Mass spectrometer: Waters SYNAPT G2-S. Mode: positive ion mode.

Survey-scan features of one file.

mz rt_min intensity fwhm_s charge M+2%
158.9640 0.71 5.8e4 17 - -
186.9120 0.71 5.8e3 24 - -
203.0526 0.77 3.3e5 24 - -
144.1022 0.77 3.8e4 17 - -
118.0865 0.77 2.0e4 20 - -
162.1126 0.77 1.3e4 12 - -
365.1038 0.77 3.4e3 20 - -
635.1385 0.91 3.0e4 20 1 -
169.0359 0.91 1.4e4 12 - -
657.1201 0.91 1.1e4 15 - -
158.1178 0.91 7.3e3 17 - -
166.0861 0.91 6.6e3 20 - -
145.0500 0.91 5.7e3 17 - -
137.0460 0.99 7.7e3 20 - -
236.9978 0.99 3.6e3 20 - -
201.9558 1.05 1.7e4 20 1 -
215.0161 1.05 1.6e4 20 1 -
153.0409 1.05 9.2e3 17 - -
128.9861 1.05 4.4e3 17 - -
291.9870 1.05 3.3e3 17 - -
307.0827 1.10 1.1e5 15 2 -
613.1568 1.10 7.7e4 20 1 13
130.0501 1.10 5.3e4 15 1 -
355.0730 1.10 4.6e4 15 1 10
484.1147 1.10 3.9e4 15 1 11
308.0869 1.10 3.3e4 20 1 3
298.5695 1.10 2.5e4 15 2 -
275.5667 1.10 2.4e4 15 2 -
538.1250 1.10 1.1e4 15 1 14
269.5665 1.10 1.1e4 15 - -
409.0834 1.10 1.0e4 15 - -
242.5618 1.10 8.9e3 15 2 -
330.0720 1.10 8.4e3 25 1 -
231.0435 1.10 7.3e3 15 1 -
326.0562 1.10 7.2e3 15 2 -
666.0677 1.10 6.6e3 15 1 9
267.0552 1.10 6.0e3 20 2 -
243.0433 1.10 6.0e3 15 - -
136.0756 1.10 4.9e3 15 - -
361.0017 1.10 4.6e3 15 - -
257.0766 1.10 4.4e3 15 - -
290.0560 1.10 4.2e3 15 - -
179.0484 1.10 4.2e3 20 - -
308.5828 1.10 4.0e3 20 - -
177.0331 1.10 3.5e3 15 - -
651.1054 1.10 3.4e3 20 - -
235.0204 1.10 3.2e3 15 - -
333.0856 1.18 1.2e4 17 1 -
156.9811 1.32 1.0e4 16 - -
189.9560 1.32 4.8e3 16 - -
218.1386 1.52 1.0e4 12 - -
137.0459 1.52 8.4e3 16 - -
152.0570 1.52 4.4e3 16 - -
232.1542 1.57 5.3e3 40 - -
136.0620 1.65 2.9e4 13 - -
160.0759 1.65 2.8e4 16 1 -
268.1037 1.65 2.2e4 13 - -
130.0501 1.85 8.9e3 16 - -
120.0812 1.93 2.6e5 15 - -
103.0544 1.93 3.0e4 24 - -
166.0863 1.93 2.1e4 24 - -
188.0708 1.98 1.7e5 12 - -
146.0602 1.98 7.6e4 17 - -
217.1047 1.98 3.4e4 20 - -
144.0809 1.98 2.6e4 12 - -
118.0652 1.98 2.3e4 17 - -
339.0550 1.98 9.8e3 17 - -
189.0434 1.98 7.5e3 12 - -
159.0921 1.98 5.7e3 20 - -
132.0810 1.98 4.5e3 20 - -
142.0653 1.98 4.1e3 25 - -
210.0127 1.98 3.4e3 17 - -
173.0794 2.04 5.3e3 28 - -
225.0736 2.04 3.8e3 12 - -
225.1099 2.26 5.4e3 29 - -
662.3043 2.32 1.2e4 20 - -
257.0989 2.40 4.5e3 20 - -
215.1252 2.46 7.8e3 12 - -
187.0968 2.52 5.5e3 32 - -
123.0804 2.60 3.5e3 13 - -
653.9938 2.74 4.4e3 20 - -
209.0785 2.80 3.4e4 13 - -
241.1045 3.07 3.2e4 28 - -
255.1201 3.21 7.1e3 20 - -
780.5905 3.27 3.9e3 16 - -
780.7908 3.27 3.6e3 12 - -
120.0808 3.27 3.4e3 28 - -
241.1044 3.46 8.6e4 12 - -
239.0888 3.46 4.8e3 15 - -
273.1674 3.54 4.6e3 20 1 -
185.1150 4.20 4.9e3 16 - -
179.0639 4.34 1.3e4 16 1 -
255.1202 4.40 3.8e4 25 1 -
313.1615 4.40 1.3e4 12 - -
215.1277 4.40 1.2e4 32 1 -
283.0501 4.48 1.4e4 20 - -
171.1013 4.48 5.7e3 20 - -
155.9871 4.48 5.2e3 25 - -
140.0684 4.48 5.1e3 16 1 -
113.9639 4.61 8.3e3 314 - -
313.1616 4.81 7.1e3 12 - -
190.9333 4.86 6.5e3 105 - -
137.9876 4.94 7.5e3 279 - -
268.9103 5.08 5.3e3 93 1 -
755.3669 5.41 1.7e4 16 2 -
755.1155 5.41 1.1e4 16 2 -
195.9122 5.55 7.1e3 101 - -
233.0783 5.68 5.1e3 12 - -
755.3675 5.80 5.4e3 12 - -
842.0449 6.16 1.6e4 30 - -
847.6030 6.22 1.1e4 30 - -
846.9274 6.22 8.5e3 21 - -
846.6420 6.22 6.1e3 38 - -
797.2007 6.29 4.9e4 13 - -
841.4350 6.29 3.8e4 16 - -
841.6542 6.29 3.4e4 16 - -
849.7793 6.29 8.5e3 18 - -
683.3705 6.29 7.3e3 38 - -
813.6178 6.29 6.7e3 51 - -
841.1028 6.29 6.7e3 25 - -
848.9190 6.29 6.0e3 18 - -
849.7363 6.29 5.0e3 18 - -
798.8309 6.29 4.8e3 21 - -
834.4295 6.29 4.7e3 21 - -
821.2312 6.37 1.5e4 18 - -
798.5169 6.37 8.1e3 35 - -
798.5641 6.37 7.3e3 26 - -
798.6206 6.37 6.1e3 13 - -
841.7917 6.37 4.6e3 30 - -
847.0558 6.43 9.9e3 34 - -
839.1687 6.43 9.9e3 25 - -
798.3573 6.43 7.0e3 25 - -
847.5117 6.43 6.2e3 46 - -
844.4849 6.43 3.7e3 39 - -
845.7861 6.51 1.5e5 17 - -
846.1502 6.51 6.4e4 30 - -
846.4227 6.51 1.5e4 39 1 -
847.7829 6.51 1.1e4 34 2 -
837.6964 6.51 7.9e3 34 3 -
847.9812 6.66 4.7e4 12 - -
847.9227 6.66 4.0e4 25 - -
823.0681 6.66 3.2e4 12 - -
848.3765 6.66 2.5e4 34 - -
848.1296 6.66 2.4e4 17 - -
848.5532 6.66 2.4e4 12 1 -
799.5208 6.66 2.3e4 21 - -
824.3337 6.66 1.9e4 25 - -
848.4364 6.66 1.9e4 16 - -
848.6774 6.66 1.8e4 21 - -
847.8290 6.66 1.7e4 30 3 -
848.7083 6.66 1.7e4 21 - -
848.4674 6.66 1.6e4 34 - -
799.6399 6.66 1.6e4 12 - -
848.1994 6.66 1.6e4 21 3 -
799.2586 6.66 1.3e4 35 2 -
823.7420 6.66 1.3e4 21 - -
799.4647 6.66 1.3e4 44 - -
849.4276 6.66 1.2e4 34 - -
777.2596 6.66 1.1e4 21 - -
849.2553 6.66 1.1e4 12 - -
801.2969 6.66 1.1e4 21 - -
847.7399 6.66 1.1e4 25 3 -
847.4745 6.66 1.1e4 17 - -
824.5369 6.66 1.1e4 17 - -
823.3011 6.66 1.0e4 34 - -
822.6398 6.66 1.0e4 30 - -
822.8320 6.66 1.0e4 39 - -
824.4246 6.66 1.0e4 17 - -
849.0456 6.66 9.9e3 16 2 -
847.3521 6.66 9.7e3 16 - -
799.4194 6.66 9.4e3 34 3 -
823.5946 6.66 9.1e3 30 - -
777.4538 6.66 7.9e3 25 - -
847.1215 6.66 7.9e3 26 - -
822.7440 6.66 7.8e3 26 - -
835.1385 6.66 7.5e3 21 - -
823.5341 6.66 7.0e3 17 - -
849.3294 6.66 6.9e3 42 - -
833.4538 6.66 6.4e3 35 - -
849.1433 6.66 6.3e3 30 - -
846.8702 6.66 6.3e3 46 - -
848.9522 6.66 6.3e3 25 3 -
822.3248 6.66 6.1e3 25 - -
802.3810 6.66 5.6e3 26 - -
840.6452 6.66 5.3e3 39 - -
847.8551 6.72 2.2e4 12 - -
799.6917 6.72 1.3e4 21 - -
847.7126 6.72 9.0e3 26 - -
848.6051 6.72 7.9e3 55 2 -
846.9029 6.72 7.8e3 38 3 -
823.0339 6.72 7.7e3 30 3 -
799.9201 6.72 6.7e3 34 - -
846.8277 6.72 6.7e3 30 - -
777.2900 6.72 6.6e3 38 - -
847.6430 6.72 6.4e3 38 - -
849.5214 6.72 6.0e3 30 - -
800.2701 6.72 5.0e3 51 - -
843.1264 6.72 4.8e3 30 - -
825.8638 6.72 4.7e3 25 - -
821.2368 6.72 4.7e3 47 - -
847.0737 6.72 4.4e3 33 - -
821.7856 6.72 4.0e3 30 - -
827.7685 6.79 9.9e3 39 - -
827.5844 6.79 9.4e3 30 - -
843.8180 6.79 8.5e3 34 - -
843.5715 6.79 5.6e3 30 - -
827.1599 6.79 5.3e3 21 - -
823.2702 6.79 4.9e3 42 - -
810.7682 6.79 4.0e3 51 - -
843.5347 6.79 3.8e3 33 - -
826.1459 6.79 3.6e3 30 - -
261.1094 7.15 2.2e4 12 - -
213.1459 7.15 3.8e3 21 - -
847.6940 7.21 3.5e3 16 - -
288.2895 7.41 1.2e5 12 - -
557.3377 7.50 7.5e3 25 2 -
535.8252 7.50 4.1e3 21 - -
579.8531 7.50 3.3e3 29 - -
271.1879 7.56 3.4e3 21 - -
630.3841 7.64 7.5e3 17 - -
229.1426 7.76 5.0e3 21 - -
447.2716 7.84 5.8e3 26 - -
297.9226 7.90 7.8e3 17 - -
299.9186 7.90 5.0e3 17 - -
652.3998 7.90 4.7e3 25 - -
630.8856 7.90 3.8e3 29 - -
542.3321 7.98 1.5e4 17 - -
586.3580 7.98 8.2e3 22 2 -
564.8468 7.98 7.1e3 17 - -
476.6166 7.98 5.6e3 38 3 -
505.9678 7.98 4.6e3 36 - -
476.2941 8.04 2.0e4 26 2 -
498.3064 8.04 1.8e4 26 2 -
520.3194 8.04 1.7e4 29 2 -
659.4059 8.04 1.7e4 12 2 -
454.2814 8.04 1.5e4 24 - -
139.9881 8.04 1.0e4 156 - -
681.9199 8.04 7.2e3 17 - -
461.9417 8.04 6.6e3 17 3 -
100.9570 8.04 6.4e3 148 - -
634.9146 8.04 6.0e3 24 - -
554.9974 8.04 4.9e3 38 - -
656.9287 8.04 4.8e3 26 - -
703.9340 8.04 4.3e3 26 - -
569.6733 8.04 4.0e3 38 - -
593.3649 8.12 3.6e4 24 2 -
615.3804 8.12 2.4e4 16 2 -
637.8941 8.12 1.2e4 21 - -
510.6402 8.12 1.2e4 24 3 -
257.1747 8.12 1.0e4 34 - -
754.4674 8.12 9.9e3 17 2 -
525.3147 8.12 9.5e3 21 3 -
590.8899 8.12 7.4e3 24 - -
612.9021 8.12 6.4e3 24 - -
601.3573 8.12 6.1e3 21 - -
540.3261 8.12 5.8e3 24 - -
582.3742 8.12 5.2e3 21 - -
115.9641 8.12 4.7e3 139 - -
141.9836 8.12 4.6e3 139 - -
638.3999 8.12 3.4e3 26 - -
527.3282 8.18 4.8e4 12 2 -
549.3378 8.18 4.3e4 30 2 -
571.3541 8.18 3.8e4 17 2 -
688.4269 8.18 2.8e4 12 2 -
710.4408 8.18 1.9e4 17 2 -
466.6144 8.18 1.5e4 12 3 -
481.2894 8.18 1.3e4 26 3 -
495.9642 8.18 1.2e4 38 3 -
732.4537 8.18 1.2e4 21 2 -
574.0132 8.18 1.2e4 12 3 -
685.9468 8.18 8.5e3 30 - -
579.3431 8.18 8.1e3 16 - -
546.8630 8.18 8.1e3 26 - -
655.4219 8.18 7.1e3 12 - -
557.3284 8.18 6.2e3 21 - -
696.4186 8.18 6.0e3 59 - -
677.4358 8.18 5.5e3 21 - -
603.3655 8.18 5.3e3 29 3 -
618.0416 8.18 3.8e3 42 - -
622.3875 8.25 6.2e4 26 2 -
644.4009 8.25 5.1e4 16 2 -
505.3116 8.25 4.4e4 38 - -
483.3021 8.25 4.1e4 12 - -
666.4140 8.25 3.5e4 16 2 -
529.9871 8.25 2.1e4 12 3 -
544.6622 8.25 1.8e4 21 3 -
641.9231 8.25 1.4e4 24 - -
783.4865 8.25 1.3e4 21 2 -
559.3389 8.25 1.1e4 24 3 -
451.9392 8.25 1.1e4 21 - -
652.3907 8.25 1.0e4 30 2 -
588.6869 8.25 7.6e3 30 3 -
805.4957 8.25 6.6e3 38 2 -
637.7204 8.25 6.1e3 24 - -
759.4968 8.25 4.0e3 21 - -
578.3616 8.33 8.2e4 14 2 -
600.3744 8.33 6.5e4 21 2 -
717.4479 8.33 3.8e4 21 2 -
485.9615 8.33 2.6e4 21 3 -
739.4599 8.33 2.6e4 21 2 -
500.6371 8.33 2.2e4 21 3 -
608.3668 8.33 2.0e4 26 - -
515.3119 8.33 1.8e4 21 3 -
578.6851 8.33 1.7e4 30 3 -
761.4745 8.33 1.4e4 21 2 -
593.6948 8.33 1.3e4 26 - -
608.0331 8.33 8.7e3 33 - -
491.2905 8.33 8.1e3 29 - -
606.3816 8.33 7.1e3 38 - -
594.0274 8.33 7.1e3 12 - -
622.7109 8.33 6.4e3 38 3 -
577.3635 8.33 6.0e3 42 - -
608.7018 8.33 4.6e3 35 - -
584.0156 8.33 3.7e3 38 3 -
534.3355 8.39 7.8e4 25 - -
556.3485 8.39 7.3e4 25 - -
673.4215 8.39 7.1e4 17 2 -
695.4342 8.39 4.6e4 21 2 -
549.6686 8.39 2.4e4 21 3 -
456.6110 8.39 2.2e4 25 - -
471.2859 8.39 2.2e4 21 3 -
564.0100 8.39 2.2e4 21 3 -
670.9434 8.39 1.9e4 25 - -
790.4942 8.39 1.7e4 12 2 -
640.4155 8.39 1.4e4 17 - -
812.5079 8.39 1.4e4 21 2 -
681.4102 8.39 1.4e4 14 1 -
692.9559 8.39 1.3e4 25 2 -
662.4304 8.39 1.2e4 21 - -
627.3824 8.39 1.1e4 30 3 -
642.0573 8.39 9.3e3 30 3 -
562.3554 8.39 8.6e3 25 - -
703.4258 8.39 8.3e3 38 - -
834.5207 8.39 7.6e3 51 - -
539.9872 8.39 7.1e3 34 - -
656.7300 8.39 5.4e3 30 3 -
671.4077 8.39 4.3e3 30 - -
607.3819 8.47 1.0e5 22 - -
629.3951 8.47 9.6e4 22 2 -
651.4079 8.47 7.5e4 17 2 -
746.4683 8.47 4.0e4 14 2 -
519.9835 8.47 3.0e4 22 3 -
505.6431 8.47 2.9e4 14 - -
534.6590 8.47 2.6e4 12 3 -
626.9174 8.47 2.6e4 26 - -
768.4813 8.47 2.4e4 22 2 -
583.3573 8.47 2.4e4 14 3 -
598.0320 8.47 2.1e4 22 3 -
596.3868 8.47 1.9e4 14 - -
613.0417 8.47 1.3e4 17 - -
616.3707 8.47 7.6e3 25 - -
611.0562 8.47 5.3e3 21 3 -
676.0787 8.47 5.2e3 60 3 -
124.9646 8.47 4.8e3 118 - -
776.4746 8.47 4.8e3 30 - -
727.4442 8.47 3.2e3 46 - -
568.3378 8.53 5.2e5 14 1 -
585.3693 8.53 1.0e5 26 1 -
702.4423 8.53 6.9e4 21 2 -
724.4547 8.53 4.7e4 21 2 -
554.0056 8.53 3.1e4 13 3 -
490.6327 8.53 3.1e4 22 3 -
568.6819 8.53 2.6e4 21 3 -
475.9578 8.53 2.6e4 26 3 -
699.9634 8.53 2.2e4 26 - -
820.0172 8.53 1.3e4 21 - -
841.5283 8.53 1.3e4 26 - -
632.0537 8.53 1.3e4 21 3 -
722.4780 8.53 1.2e4 26 - -
646.7303 8.53 9.9e3 21 3 -
661.4053 8.53 8.8e3 30 3 -
711.4342 8.53 8.5e3 21 - -
829.5103 8.53 3.6e3 33 - -
520.3380 8.62 3.4e6 16 - -
544.3366 8.62 1.3e5 16 - -
658.4158 8.62 9.4e4 13 2 -
563.3558 8.62 6.7e4 16 - -
680.4291 8.62 6.6e4 16 2 -
541.3432 8.62 6.2e4 13 - -
775.4892 8.62 3.8e4 13 1 -
655.9377 8.62 3.2e4 13 - -
797.5009 8.62 2.7e4 13 2 -
539.3306 8.62 2.2e4 21 3 -
647.4242 8.62 1.6e4 13 - -
617.3788 8.62 1.3e4 39 3 -
667.4077 8.62 8.3e3 30 - -
680.7522 8.62 5.9e3 35 - -
145.1224 8.62 5.6e3 77 - -
616.0613 8.62 5.3e3 25 - -
689.4154 8.62 5.0e3 39 - -
786.5095 8.62 4.7e3 47 - -
189.1486 8.62 3.4e3 42 - -
614.3900 8.68 1.1e5 12 2 -
636.4030 8.68 1.1e5 26 2 -
731.4630 8.68 6.2e4 18 2 -
753.4758 8.68 4.4e4 26 2 -
495.3048 8.68 3.8e4 12 - -
509.9804 8.68 3.4e4 26 3 -
573.3527 8.68 3.1e4 18 3 -
524.6558 8.68 2.6e4 13 3 -
